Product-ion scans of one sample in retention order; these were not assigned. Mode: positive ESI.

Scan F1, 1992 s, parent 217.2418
148.836 = 394
159.148 = 322
175.961 = 1000
176.969 = 13
189.147 = 285

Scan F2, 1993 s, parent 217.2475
81.180 = 1000
175.177 = 199
175.961 = 611
211.033 = 272

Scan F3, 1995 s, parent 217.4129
81.199 = 96
91.022 = 170
177.065 = 1000

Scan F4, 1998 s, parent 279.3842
149.134 = 467
153.147 = 44
184.960 = 20
193.992 = 43
201.119 = 260
204.953 = 151
205.187 = 253
219.128 = 1000
241.962 = 34
242.963 = 139

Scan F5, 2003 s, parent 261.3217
132.992 = 489
203.054 = 316
214.927 = 89
215.149 = 235
217.211 = 1000
241.023 = 673
243.148 = 547
244.273 = 145

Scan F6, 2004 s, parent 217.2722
81.179 = 195
177.091 = 850
194.054 = 1000

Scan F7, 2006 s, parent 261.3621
199.210 = 550
200.917 = 14
203.117 = 1000
220.085 = 448
220.897 = 217
239.960 = 301
243.211 = 807

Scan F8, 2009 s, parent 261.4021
171.148 = 101
194.053 = 33
237.961 = 192
243.154 = 1000

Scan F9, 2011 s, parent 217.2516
170.179 = 723
175.001 = 1000
175.228 = 86
193.930 = 300
200.211 = 457

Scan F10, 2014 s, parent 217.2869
81.179 = 651
175.961 = 1000

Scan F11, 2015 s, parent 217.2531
81.268 = 303
149.210 = 833
175.053 = 453
176.109 = 520
186.117 = 1000

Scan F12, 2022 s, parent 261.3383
176.055 = 297
205.242 = 1000
219.928 = 110
220.861 = 52
243.099 = 383

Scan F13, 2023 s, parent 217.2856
81.121 = 322
174.991 = 1000
175.929 = 628
193.084 = 293
198.365 = 160

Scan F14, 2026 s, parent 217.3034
81.112 = 58
119.116 = 373
176.025 = 522
199.148 = 1000

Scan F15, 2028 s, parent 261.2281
172.080 = 60
199.085 = 142
203.148 = 357
215.179 = 520
216.148 = 427
219.257 = 412
225.117 = 430
242.086 = 168
243.198 = 1000

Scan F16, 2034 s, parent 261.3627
173.117 = 111
194.023 = 90
197.180 = 67
203.226 = 387
215.179 = 475
217.180 = 285
225.117 = 315
226.210 = 65
243.163 = 1000

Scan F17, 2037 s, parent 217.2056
81.137 = 1000
141.241 = 294
175.054 = 891

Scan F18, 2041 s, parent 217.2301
81.168 = 203
174.992 = 1000

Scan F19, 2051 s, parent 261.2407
159.148 = 213
162.086 = 314
201.086 = 761
203.210 = 773
205.179 = 1000
207.079 = 93
215.054 = 714
219.926 = 110
231.806 = 875
237.836 = 395

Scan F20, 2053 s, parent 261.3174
125.023 = 191
164.148 = 473
176.055 = 133
187.242 = 368
199.117 = 226
201.146 = 67
203.148 = 170
215.203 = 1000
217.210 = 120
243.117 = 265

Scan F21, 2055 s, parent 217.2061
134.987 = 30
148.991 = 231
172.054 = 761
175.023 = 1000

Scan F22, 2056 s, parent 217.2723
91.304 = 1000
175.992 = 878

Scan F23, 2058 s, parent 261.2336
173.210 = 483
215.158 = 1000
240.929 = 416
243.195 = 877

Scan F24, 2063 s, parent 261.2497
165.148 = 212
192.898 = 286
233.273 = 187
243.165 = 1000

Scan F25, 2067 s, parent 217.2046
175.085 = 1000
181.304 = 374

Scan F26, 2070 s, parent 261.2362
108.023 = 1000
215.180 = 851
243.177 = 136

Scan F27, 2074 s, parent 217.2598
81.132 = 102
157.055 = 1000

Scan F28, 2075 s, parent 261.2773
197.148 = 1000
215.296 = 957
220.240 = 111

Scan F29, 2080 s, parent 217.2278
174.995 = 1000
193.962 = 607
199.208 = 101

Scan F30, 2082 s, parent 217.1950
134.022 = 1000
174.942 = 450

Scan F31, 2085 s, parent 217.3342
81.116 = 1000

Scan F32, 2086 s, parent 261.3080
185.179 = 299
192.992 = 1000
218.960 = 142

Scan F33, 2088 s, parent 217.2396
81.237 = 72
192.899 = 1000

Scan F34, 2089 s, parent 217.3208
148.922 = 204
156.242 = 1000
176.054 = 752

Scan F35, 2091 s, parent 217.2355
81.236 = 172
91.176 = 273
176.116 = 519
177.054 = 1000

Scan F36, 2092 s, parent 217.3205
81.034 = 158
91.117 = 368
157.179 = 1000
174.929 = 281

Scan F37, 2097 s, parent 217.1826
158.992 = 343
174.955 = 1000
189.116 = 417

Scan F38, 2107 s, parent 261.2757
175.928 = 296
214.055 = 345
217.211 = 715
230.242 = 1000

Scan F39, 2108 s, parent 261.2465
108.048 = 102
157.080 = 79
193.055 = 1000
226.024 = 323
243.179 = 265

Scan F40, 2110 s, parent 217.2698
81.175 = 124
159.054 = 446
176.054 = 1000

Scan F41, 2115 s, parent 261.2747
194.053 = 672
200.803 = 353
218.303 = 1000
231.174 = 150

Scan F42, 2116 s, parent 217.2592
158.961 = 1000

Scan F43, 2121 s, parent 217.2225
175.006 = 1000

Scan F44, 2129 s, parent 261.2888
199.273 = 1000
228.180 = 847
243.209 = 227

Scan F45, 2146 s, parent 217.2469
81.136 = 199
128.117 = 1000

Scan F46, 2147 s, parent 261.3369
194.085 = 1000
203.208 = 266

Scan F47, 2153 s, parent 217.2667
81.145 = 251
91.145 = 171
146.211 = 775
189.117 = 1000

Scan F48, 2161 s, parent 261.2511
179.176 = 1000
215.105 = 230

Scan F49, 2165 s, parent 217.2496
81.208 = 44
171.898 = 1000

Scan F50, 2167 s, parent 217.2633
81.179 = 1000

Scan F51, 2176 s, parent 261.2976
111.086 = 973
125.023 = 1000
219.833 = 189
242.961 = 662

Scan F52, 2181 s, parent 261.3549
147.180 = 1000
187.236 = 46
215.239 = 179
233.086 = 894
243.117 = 262

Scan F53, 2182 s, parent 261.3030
136.179 = 1000
163.179 = 608
219.929 = 500
243.115 = 78

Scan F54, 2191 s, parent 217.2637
149.085 = 337
175.992 = 1000
186.302 = 138

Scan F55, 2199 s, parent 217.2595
81.125 = 1000

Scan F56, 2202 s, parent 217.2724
81.147 = 1000

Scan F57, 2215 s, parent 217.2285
157.210 = 280
172.086 = 195
199.242 = 1000

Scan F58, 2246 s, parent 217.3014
81.144 = 1000
171.142 = 191

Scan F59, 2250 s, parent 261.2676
215.237 = 105
225.211 = 946
244.117 = 1000

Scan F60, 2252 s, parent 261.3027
201.242 = 449
207.961 = 1000
219.812 = 22
220.270 = 101

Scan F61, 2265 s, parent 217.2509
156.989 = 1000

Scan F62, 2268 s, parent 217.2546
81.180 = 1000

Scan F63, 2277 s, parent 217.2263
81.045 = 1000

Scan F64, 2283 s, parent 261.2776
108.080 = 41
189.023 = 585
193.112 = 59
199.148 = 1000

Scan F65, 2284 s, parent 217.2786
81.312 = 16
160.305 = 1000
175.242 = 868

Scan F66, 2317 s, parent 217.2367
148.991 = 1000

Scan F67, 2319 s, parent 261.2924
243.148 = 1000

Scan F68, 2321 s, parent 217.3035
91.167 = 159
149.023 = 1000
177.023 = 950

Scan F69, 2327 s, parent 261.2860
176.143 = 1000

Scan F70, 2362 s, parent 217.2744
81.144 = 792
91.205 = 1000

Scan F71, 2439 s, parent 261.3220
133.083 = 132
173.103 = 26
217.242 = 1000

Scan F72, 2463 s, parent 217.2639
172.085 = 1000

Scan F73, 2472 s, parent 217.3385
175.960 = 1000

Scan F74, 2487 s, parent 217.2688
176.117 = 1000

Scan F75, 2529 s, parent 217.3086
116.210 = 479
199.242 = 1000

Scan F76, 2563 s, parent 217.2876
187.242 = 1000

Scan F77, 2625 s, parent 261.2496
108.205 = 52
194.016 = 41
216.242 = 136
217.191 = 1000

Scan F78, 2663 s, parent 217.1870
81.116 = 1000

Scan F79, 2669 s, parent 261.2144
187.084 = 300
201.117 = 1000
205.198 = 60

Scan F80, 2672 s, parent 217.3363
176.055 = 1000

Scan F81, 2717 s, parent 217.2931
158.991 = 370
192.055 = 1000

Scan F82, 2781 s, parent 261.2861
91.146 = 227
192.211 = 1000
233.180 = 850

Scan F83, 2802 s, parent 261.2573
199.273 = 1000

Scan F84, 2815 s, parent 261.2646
225.086 = 391
242.242 = 245
243.195 = 1000

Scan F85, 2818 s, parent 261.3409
148.261 = 27
192.990 = 66
242.117 = 1000

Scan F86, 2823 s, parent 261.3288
185.116 = 399
220.023 = 1000

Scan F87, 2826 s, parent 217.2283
81.138 = 1000

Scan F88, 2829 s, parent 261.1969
176.023 = 1000
192.930 = 774
202.930 = 447
215.117 = 285
217.117 = 538
219.115 = 220
242.211 = 852
243.272 = 117

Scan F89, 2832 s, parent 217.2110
81.210 = 188
91.241 = 227
175.097 = 1000

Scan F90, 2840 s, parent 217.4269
80.932 = 1000
91.141 = 213
171.148 = 906
186.180 = 771

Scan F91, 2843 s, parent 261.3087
140.958 = 90
197.054 = 204
201.211 = 435
215.150 = 427
233.023 = 1000
243.097 = 801

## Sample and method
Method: positive mode, ion trap
Run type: blank
Title: C.lacinia e T. diversifolia
Tags: LC-MS, Chlosyne lacinia, Tithonia diversifolia
Repository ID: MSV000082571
